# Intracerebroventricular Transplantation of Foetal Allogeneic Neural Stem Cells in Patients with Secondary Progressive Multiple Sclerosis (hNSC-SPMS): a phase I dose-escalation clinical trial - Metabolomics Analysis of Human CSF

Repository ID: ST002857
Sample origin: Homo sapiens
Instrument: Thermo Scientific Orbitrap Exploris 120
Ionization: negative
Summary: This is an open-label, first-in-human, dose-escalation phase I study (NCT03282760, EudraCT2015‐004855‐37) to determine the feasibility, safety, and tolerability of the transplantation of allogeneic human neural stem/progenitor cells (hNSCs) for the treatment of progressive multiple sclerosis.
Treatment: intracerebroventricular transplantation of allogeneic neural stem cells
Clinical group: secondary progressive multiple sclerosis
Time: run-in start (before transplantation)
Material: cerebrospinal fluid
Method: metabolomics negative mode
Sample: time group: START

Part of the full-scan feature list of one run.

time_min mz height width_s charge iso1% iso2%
0.58 307.959 1.5e6 3 1 7 -
0.60 96.960 5.9e6 4 - - -
0.60 134.895 4.3e6 2 - - -
0.60 303.083 1.6e6 5 1 11 -
0.60 191.020 1.3e8 3 1 7 1
0.60 173.009 3.8e6 4 1 7 -
0.62 111.009 6.7e6 3 1 6 -
0.62 163.840 4.3e6 4 - - -
0.62 179.056 1.7e6 3 1 7 -
0.62 167.834 1.4e6 4 - - -
0.64 165.040 2.1e7 3 1 6 2
0.64 135.030 1.3e7 3 1 4 -
0.64 195.051 3.2e6 3 1 7 2
0.64 308.099 2.8e6 4 - - -
0.64 191.056 2.0e6 3 1 7 -
0.65 162.843 7.3e6 3 - - -
0.65 164.840 6.3e6 3 - - -
0.65 165.837 4.4e6 4 - - -
0.65 146.867 3.2e6 1 - - -
0.65 144.870 2.9e6 1 - - -
0.65 166.835 2.3e6 3 - - -
0.65 130.889 1.1e7 1 1 12 38
0.65 128.892 1.0e7 1 1 13 -
0.65 175.025 3.0e7 1 1 7 -
0.66 92.928 1.2e8 1 - - -
0.66 94.925 8.0e7 1 - - -
0.66 268.801 4.8e7 1 - - -
0.66 270.798 2.9e7 1 - - -
0.66 150.887 1.4e7 1 - - -
0.66 210.842 1.3e7 1 - - -
0.66 96.922 1.3e7 1 - - -
0.66 152.884 1.3e7 1 - - -
0.66 326.760 1.1e7 1 - - -
0.66 502.633 1.1e7 1 1 19 68
0.66 328.757 9.4e6 1 - - -
0.66 560.591 9.0e6 1 - - -
0.66 444.674 8.2e6 1 - - -
0.66 500.636 7.7e6 1 - - -
0.66 562.588 7.7e6 1 - - -
0.66 442.677 7.2e6 1 - - -
0.66 558.594 6.2e6 1 - - -
0.66 324.763 5.7e6 1 - - -
0.66 386.715 5.7e6 1 - - -
0.66 384.718 5.6e6 1 - - -
0.66 618.550 5.5e6 1 - - -
0.66 446.671 5.5e6 1 - - -
0.66 796.420 5.4e6 1 - - -
0.66 620.547 5.2e6 1 - - -
0.66 154.881 4.6e6 1 - - -
0.66 792.426 4.4e6 1 - - -
0.66 564.585 3.9e6 1 - - -
0.66 330.754 3.6e6 1 - - -
0.66 506.627 3.4e6 1 - - -
0.66 388.712 3.2e6 1 - - -
0.66 382.721 2.8e6 1 - - -
0.66 440.680 2.8e6 1 - - -
0.66 649.526 2.7e6 1 - - -
0.66 622.544 2.6e6 1 - - -
0.66 616.553 2.4e6 1 - - -
0.66 498.638 2.3e6 1 - - -
0.66 680.503 2.2e6 1 - - -
0.66 448.668 2.2e6 1 - - -
0.66 556.597 2.0e6 1 - - -
0.66 566.582 1.7e6 1 - - -
0.66 266.804 3.2e7 1 - - -
0.66 208.845 1.0e7 1 - - -
0.66 272.795 9.7e6 1 - - -
0.66 794.423 6.9e6 1 - - -
0.66 212.839 6.8e6 1 - - -
0.66 619.548 4.6e6 1 - - -
0.66 798.417 3.1e6 1 - - -
0.66 274.792 1.8e6 1 - - -
0.66 284.775 1.5e6 1 - - -
0.67 89.024 6.1e7 2 1 4 1
0.67 146.983 1.8e7 1 - - -
0.67 201.038 1.4e7 1 - - -
0.67 292.845 1.3e7 1 - - -
0.67 148.980 6.9e6 1 - - -
0.67 215.033 7.2e7 1 1 6 32
0.67 116.972 4.1e7 1 1 2 33
0.67 171.028 1.8e7 1 - - -
0.67 362.982 1.5e7 1 - - -
0.67 280.979 1.2e7 1 - - -
0.67 102.957 5.5e6 1 - - -
0.67 335.034 4.5e6 1 - - -
0.67 282.976 4.1e6 1 - - -
0.67 198.976 4.1e6 1 - - -
0.67 364.979 4.0e6 1 - - -
0.67 417.037 3.6e6 1 - - -
0.67 253.031 2.6e6 1 - - -
0.67 157.012 2.1e6 1 - - -
0.67 499.040 2.1e6 1 - - -
0.67 504.940 1.9e6 1 - - -
0.67 203.020 1.8e6 1 - - -
0.67 104.954 1.7e6 1 - - -
0.68 305.023 3.8e7 2 1 8 2
0.68 387.026 3.4e7 1 1 11 2
0.68 223.020 1.9e7 8 1 7 1
0.68 469.029 1.9e7 1 1 12 3
0.68 444.985 9.2e6 1 - - -
0.68 373.010 8.0e6 1 1 7 -
0.68 291.007 6.9e6 2 1 11 -
0.68 87.009 6.5e6 1 - - -
0.68 185.043 5.8e6 1 - - -
0.68 526.988 4.9e6 1 - - -
0.68 455.014 4.8e6 1 1 14 -
0.68 715.039 3.3e6 1 1 16 -
0.68 167.021 3.0e6 1 - - -
0.68 209.004 2.6e6 2 - - -
0.68 690.994 1.8e6 1 - - -
0.68 217.048 1.5e6 1 - - -
0.68 179.056 4.6e7 1 1 6 1
0.68 127.001 1.5e7 8 - - -
0.68 103.040 1.4e7 1 1 4 -
0.68 551.032 1.1e7 1 1 18 -
0.68 181.072 8.7e6 1 1 6 -
0.68 71.014 7.5e6 2 1 3 -
0.68 113.024 7.4e6 1 1 5 -
0.68 119.035 7.1e6 1 1 5 -
0.68 101.024 6.4e6 2 1 3 -
0.68 161.046 5.7e6 1 1 7 -
0.68 239.077 5.1e6 2 1 8 -
0.68 633.036 5.0e6 1 1 16 -
0.68 145.062 4.2e6 2 1 7 -
0.68 143.035 4.2e6 1 - - -
0.68 283.103 3.8e6 1 - - -
0.68 151.061 3.6e6 1 - - -
0.68 359.119 3.3e6 1 1 12 -
0.68 321.080 3.1e6 1 - - -
0.68 225.062 2.8e6 1 - - -
0.68 227.065 2.7e6 2 - - -
0.68 537.017 2.7e6 1 - - -
0.68 149.046 2.1e6 1 - - -
0.68 131.035 2.0e6 2 - - -
0.68 261.059 1.8e6 1 - - -
0.68 153.017 1.7e6 2 - - -
0.68 619.020 1.7e6 1 - - -
0.69 212.065 1.4e6 1 - - -
0.69 197.032 2.7e6 1 - - -
0.69 117.056 1.0e7 1 1 4 -
0.69 199.038 2.9e6 1 - - -
0.69 199.059 1.8e6 2 - - -
0.70 223.082 3.5e7 1 1 8 -
0.70 163.061 8.8e6 1 1 7 -
0.70 112.052 6.9e6 1 - - -
0.70 129.019 5.5e6 1 - - -
0.70 115.040 5.3e6 1 - - -
0.70 209.067 3.6e6 1 1 8 -
0.70 243.062 3.5e6 1 - - -
0.70 130.087 2.8e6 1 - - -
0.70 111.009 2.3e6 1 - - -
0.70 116.072 2.1e6 1 - - -
0.70 129.056 1.8e6 1 - - -
0.70 198.075 1.8e6 1 - - -
0.70 255.012 1.5e6 1 - - -
0.70 151.026 1.5e6 1 - - -
0.70 226.996 1.5e6 1 - - -
0.70 85.030 1.4e6 1 - - -
0.70 173.009 7.8e6 1 - - -
0.70 99.009 6.9e6 1 - - -
0.70 112.988 3.7e6 1 - - -
0.70 205.035 3.2e6 1 - - -
0.70 212.090 2.0e6 1 - - -
0.70 233.030 1.9e6 1 - - -
0.70 142.999 1.7e6 1 - - -
0.71 331.000 2.4e6 7 1 10 -
0.71 509.022 3.8e6 8 1 14 -
0.72 574.994 4.6e6 8 - - -
0.72 656.997 2.1e6 8 1 17 -
0.72 427.019 8.3e6 7 1 12 2
0.72 614.986 2.3e6 7 1 16 -
0.72 385.008 1.6e6 4 - - -
0.72 413.003 1.6e6 8 1 12 -
0.74 141.017 1.1e8 9 1 4 -
0.74 99.006 1.6e7 7 - - -
0.74 345.016 1.3e7 7 - - -
0.74 181.009 1.3e7 7 1 5 1
0.74 263.013 9.0e6 7 - - -
0.74 116.972 2.3e6 2 - - -
0.74 410.987 7.0e6 7 - - -
0.74 246.981 6.9e6 8 - - -
0.74 492.991 5.1e6 8 - - -
0.74 328.984 4.9e6 8 - - -
0.74 113.022 4.9e6 6 - - -
0.74 368.977 2.8e6 8 1 10 -
0.74 762.961 1.4e6 6 - - -
0.76 450.980 3.0e6 7 1 13 -
0.76 598.955 2.7e6 6 - - -
0.76 680.958 2.5e6 7 - - -
0.76 565.969 1.4e6 6 - - -
0.77 516.952 2.0e6 7 - - -
0.77 638.947 1.4e6 7 - - -
0.78 532.983 3.2e6 7 - - -
0.78 704.919 1.4e6 6 - - -
0.82 286.974 2.5e6 3 1 6 -
0.83 352.945 1.5e6 2 1 7 -
0.83 204.971 3.5e6 4 1 4 -
0.83 270.942 1.4e6 3 1 5 -
1.28 201.026 7.3e6 38 1 13 -
1.76 217.003 3.9e6 15 1 6 -
